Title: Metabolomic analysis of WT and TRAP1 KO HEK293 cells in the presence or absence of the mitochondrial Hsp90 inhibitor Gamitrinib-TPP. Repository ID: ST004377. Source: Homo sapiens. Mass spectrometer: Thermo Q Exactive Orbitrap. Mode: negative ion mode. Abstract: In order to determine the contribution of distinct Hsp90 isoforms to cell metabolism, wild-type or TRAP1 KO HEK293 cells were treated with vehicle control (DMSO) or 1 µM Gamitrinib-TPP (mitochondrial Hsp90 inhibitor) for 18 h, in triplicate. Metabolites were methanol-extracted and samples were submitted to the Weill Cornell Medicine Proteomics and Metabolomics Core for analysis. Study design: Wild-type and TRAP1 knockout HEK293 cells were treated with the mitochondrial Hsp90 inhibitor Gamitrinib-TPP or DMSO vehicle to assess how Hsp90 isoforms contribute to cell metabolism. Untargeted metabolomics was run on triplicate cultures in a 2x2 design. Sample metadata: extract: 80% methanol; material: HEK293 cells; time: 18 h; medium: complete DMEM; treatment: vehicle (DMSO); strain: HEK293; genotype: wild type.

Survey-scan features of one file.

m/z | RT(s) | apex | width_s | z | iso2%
449.972 | 1264 | 3.0e5 | 13 | - | -
313.079 | 1264 | 2.9e5 | 13 | - | -
373.998 | 1264 | 2.9e5 | 13 | - | -
89.043 | 1264 | 2.8e5 | 11 | - | -
184.961 | 1264 | 2.5e5 | 12 | - | -
78.919 | 1264 | 2.4e5 | 11 | - | -
234.981 | 1264 | 2.3e5 | 11 | - | -
247.973 | 1264 | 2.1e5 | 6 | - | -
92.012 | 1264 | 1.9e5 | 13 | - | -
182.989 | 1264 | 1.9e5 | 14 | - | -
88.988 | 1264 | 1.9e5 | 16 | - | -
223.028 | 1264 | 1.6e5 | 6 | - | -
100.999 | 1265 | 4.0e5 | 13 | - | -
129.039 | 1265 | 1.9e5 | 14 | - | -
156.050 | 1265 | 1.4e5 | 12 | - | -
88.040 | 1265 | 1.4e5 | 11 | - | -
78.959 | 1265 | 1.1e5 | 9 | - | -
107.013 | 1266 | 3.4e5 | 12 | - | -
121.028 | 1266 | 3.4e5 | 14 | - | -
104.035 | 1266 | 2.3e5 | 14 | - | -
135.044 | 1266 | 2.2e5 | 12 | - | -
113.072 | 1266 | 2.2e5 | 12 | - | -
145.026 | 1266 | 2.1e5 | 13 | - | -
251.079 | 1266 | 1.7e5 | 13 | - | -
165.978 | 1266 | 1.6e5 | 6 | - | -
73.041 | 1266 | 1.4e5 | 11 | - | -
121.016 | 1266 | 1.1e5 | 9 | - | -
96.020 | 1268 | 4.8e5 | 13 | - | -
142.026 | 1268 | 4.7e5 | 14 | - | -
80.025 | 1268 | 4.7e5 | 13 | - | -
112.986 | 1268 | 4.2e5 | 17 | - | -
96.033 | 1268 | 4.1e5 | 13 | - | -
83.001 | 1268 | 4.1e5 | 14 | - | -
130.015 | 1268 | 3.8e5 | 14 | - | -
159.041 | 1268 | 3.8e5 | 14 | - | -
166.026 | 1268 | 3.6e5 | 14 | - | -
106.017 | 1268 | 3.1e5 | 12 | - | -
156.030 | 1268 | 2.8e5 | 14 | - | -
233.068 | 1268 | 2.6e5 | 13 | - | -
124.999 | 1268 | 2.5e5 | 13 | - | -
210.052 | 1268 | 2.4e5 | 13 | - | -
148.015 | 1268 | 2.3e5 | 13 | - | -
91.004 | 1268 | 2.3e5 | 13 | - | -
184.036 | 1268 | 2.2e5 | 14 | - | -
197.057 | 1268 | 2.2e5 | 13 | - | -
145.016 | 1268 | 2.0e5 | 14 | - | -
124.028 | 1268 | 1.9e5 | 12 | - | -
112.028 | 1268 | 1.8e5 | 13 | - | -
115.004 | 1268 | 1.6e5 | 13 | - | -
234.063 | 1268 | 1.6e5 | 12 | - | -
147.043 | 1268 | 1.5e5 | 8 | - | -
87.045 | 1268 | 1.5e5 | 14 | - | -
83.027 | 1268 | 1.4e5 | 13 | - | -
172.036 | 1268 | 1.3e5 | 9 | - | -
84.020 | 1269 | 4.8e5 | 14 | - | -
154.026 | 1269 | 4.8e5 | 14 | - | -
89.996 | 1269 | 4.1e5 | 14 | - | -
198.052 | 1269 | 3.9e5 | 14 | - | -
141.021 | 1269 | 3.8e5 | 11 | - | -
207.052 | 1269 | 3.6e5 | 12 | - | -
185.057 | 1269 | 3.5e5 | 13 | - | -
157.026 | 1269 | 3.3e5 | 14 | - | -
119.049 | 1269 | 3.1e5 | 13 | - | -
183.041 | 1269 | 3.1e5 | 14 | - | -
179.046 | 1269 | 3.0e5 | 12 | - | -
173.057 | 1269 | 2.9e5 | 13 | - | -
212.068 | 1269 | 2.8e5 | 13 | - | -
226.083 | 1269 | 2.7e5 | 13 | - | -
129.067 | 1269 | 2.7e5 | 13 | - | -
151.015 | 1269 | 2.7e5 | 12 | - | -
188.047 | 1269 | 2.4e5 | 12 | - | -
151.026 | 1269 | 2.4e5 | 14 | - | -
174.042 | 1269 | 2.4e5 | 13 | - | -
225.063 | 1269 | 2.2e5 | 14 | - | -
144.044 | 1269 | 2.1e5 | 13 | - | -
79.018 | 1269 | 2.0e5 | 13 | - | -
181.037 | 1269 | 1.7e5 | 12 | - | -
172.073 | 1269 | 1.7e5 | 13 | - | -
196.036 | 1269 | 1.6e5 | 12 | - | -
186.042 | 1269 | 1.5e5 | 13 | - | -
195.077 | 1269 | 1.3e5 | 12 | - | -
175.026 | 1269 | 1.2e5 | 11 | - | -
158.036 | 1270 | 5.0e5 | 12 | - | -
176.058 | 1270 | 4.8e5 | 12 | - | -
223.084 | 1270 | 4.8e5 | 12 | - | -
183.077 | 1270 | 4.6e5 | 12 | - | -
153.042 | 1270 | 4.5e5 | 13 | - | -
165.031 | 1270 | 4.5e5 | 13 | - | -
206.068 | 1270 | 4.3e5 | 12 | - | -
189.042 | 1270 | 4.2e5 | 12 | - | -
147.056 | 1270 | 4.1e5 | 12 | - | -
197.068 | 1270 | 4.0e5 | 12 | - | -
210.089 | 1270 | 3.8e5 | 12 | - | -
195.089 | 1270 | 3.7e5 | 12 | - | -
126.067 | 1270 | 3.7e5 | 12 | - | -
158.057 | 1270 | 3.6e5 | 14 | - | -
192.042 | 1270 | 3.6e5 | 13 | - | -
123.031 | 1270 | 3.6e5 | 14 | - | -
183.052 | 1270 | 3.4e5 | 13 | - | -
171.078 | 1270 | 3.3e5 | 12 | - | -
211.084 | 1270 | 3.2e5 | 12 | - | -
158.047 | 1270 | 3.2e5 | 14 | - | -
178.073 | 1270 | 3.2e5 | 12 | - | -
117.046 | 1270 | 3.1e5 | 12 | - | -
206.057 | 1270 | 3.1e5 | 12 | - | -
185.047 | 1270 | 3.1e5 | 12 | - | -
155.037 | 1270 | 3.1e5 | 11 | - | -
96.057 | 1270 | 3.0e5 | 12 | - | -
144.020 | 1270 | 3.0e5 | 13 | - | -
187.072 | 1270 | 3.0e5 | 13 | - | -
199.073 | 1270 | 2.9e5 | 13 | - | -
102.010 | 1270 | 2.9e5 | 12 | - | -
155.057 | 1270 | 2.9e5 | 13 | - | -
230.068 | 1270 | 2.8e5 | 12 | - | -
77.015 | 1270 | 2.7e5 | 13 | - | -
194.068 | 1270 | 2.7e5 | 13 | - | -
186.052 | 1270 | 2.6e5 | 13 | - | -
73.030 | 1270 | 2.5e5 | 16 | - | -
248.079 | 1270 | 2.5e5 | 12 | - | -
237.099 | 1270 | 2.5e5 | 12 | - | -
198.088 | 1270 | 2.5e5 | 13 | - | -
204.078 | 1270 | 2.4e5 | 13 | - | -
224.068 | 1270 | 2.4e5 | 13 | - | -
204.053 | 1270 | 2.4e5 | 12 | - | -
84.022 | 1270 | 2.4e5 | 13 | - | -
239.079 | 1270 | 2.2e5 | 13 | - | -
229.084 | 1270 | 2.2e5 | 11 | - | -
156.078 | 1270 | 2.2e5 | 13 | - | -
247.084 | 1270 | 2.1e5 | 13 | - | -
153.078 | 1270 | 2.1e5 | 12 | - | -
208.084 | 1270 | 2.1e5 | 13 | - | -
96.046 | 1270 | 2.1e5 | 13 | - | -
219.052 | 1270 | 2.1e5 | 12 | - | -
220.073 | 1270 | 2.0e5 | 13 | - | -
174.031 | 1270 | 2.0e5 | 13 | - | -
215.058 | 1270 | 2.0e5 | 13 | - | -
99.056 | 1270 | 2.0e5 | 13 | - | -
192.053 | 1270 | 2.0e5 | 13 | - | -
216.053 | 1270 | 1.9e5 | 10 | - | -
147.020 | 1270 | 1.9e5 | 13 | - | -
162.042 | 1270 | 1.8e5 | 8 | - | -
214.083 | 1270 | 1.7e5 | 13 | - | -
245.079 | 1270 | 1.6e5 | 11 | - | -
213.063 | 1270 | 1.6e5 | 11 | - | -
222.063 | 1270 | 1.6e5 | 13 | - | -
190.082 | 1270 | 1.5e5 | 11 | - | -
253.094 | 1270 | 1.5e5 | 8 | - | -
80.014 | 1270 | 1.4e5 | 9 | - | -
105.033 | 1270 | 1.4e5 | 11 | - | -
201.042 | 1270 | 1.4e5 | 8 | - | -
188.067 | 1270 | 1.3e5 | 11 | - | -
199.063 | 1271 | 3.3e5 | 12 | - | -
234.100 | 1271 | 2.7e5 | 11 | - | -
262.095 | 1271 | 2.4e5 | 11 | - | -
192.089 | 1271 | 2.3e5 | 11 | - | -
145.041 | 1271 | 2.1e5 | 13 | - | -
250.095 | 1271 | 1.9e5 | 11 | - | -
129.033 | 1271 | 1.9e5 | 13 | - | -
182.093 | 1271 | 1.8e5 | 8 | - | -
227.079 | 1271 | 1.6e5 | 11 | - | -
201.089 | 1271 | 1.4e5 | 14 | - | -
103.018 | 1272 | 3.8e5 | 12 | - | -
80.917 | 1272 | 2.9e5 | 12 | - | -
105.009 | 1272 | 2.8e5 | 12 | - | -
126.905 | 1272 | 2.1e5 | 12 | - | -
106.005 | 1272 | 1.4e5 | 11 | - | -
99.028 | 1274 | 5.0e5 | 14 | - | -
114.031 | 1274 | 4.8e5 | 14 | - | -
103.004 | 1274 | 3.9e5 | 16 | - | -
179.094 | 1274 | 2.6e5 | 11 | - | -
93.029 | 1274 | 2.6e5 | 13 | - | -
119.062 | 1274 | 2.1e5 | 11 | - | -
124.004 | 1274 | 1.9e5 | 14 | - | -
101.061 | 1274 | 1.9e5 | 14 | - | -
117.056 | 1274 | 1.8e5 | 14 | - | -
215.069 | 1274 | 1.8e5 | 11 | - | -
249.099 | 1274 | 1.8e5 | 13 | - | -
119.044 | 1274 | 1.7e5 | 11 | - | -
202.063 | 1274 | 1.7e5 | 11 | - | -
105.019 | 1274 | 1.6e5 | 14 | - | -
237.063 | 1274 | 1.6e5 | 12 | - | -
222.100 | 1274 | 1.6e5 | 13 | - | -
138.020 | 1275 | 4.0e5 | 13 | - | -
174.078 | 1275 | 3.9e5 | 13 | - | -
244.084 | 1275 | 3.5e5 | 11 | - | -
235.084 | 1275 | 3.3e5 | 12 | - | -
125.072 | 1275 | 3.1e5 | 12 | - | -
144.042 | 1275 | 2.8e5 | 13 | - | -
93.046 | 1275 | 2.4e5 | 13 | - | -
236.079 | 1275 | 2.3e5 | 13 | - | -
179.066 | 1275 | 2.2e5 | 12 | - | -
123.068 | 1275 | 1.9e5 | 12 | - | -
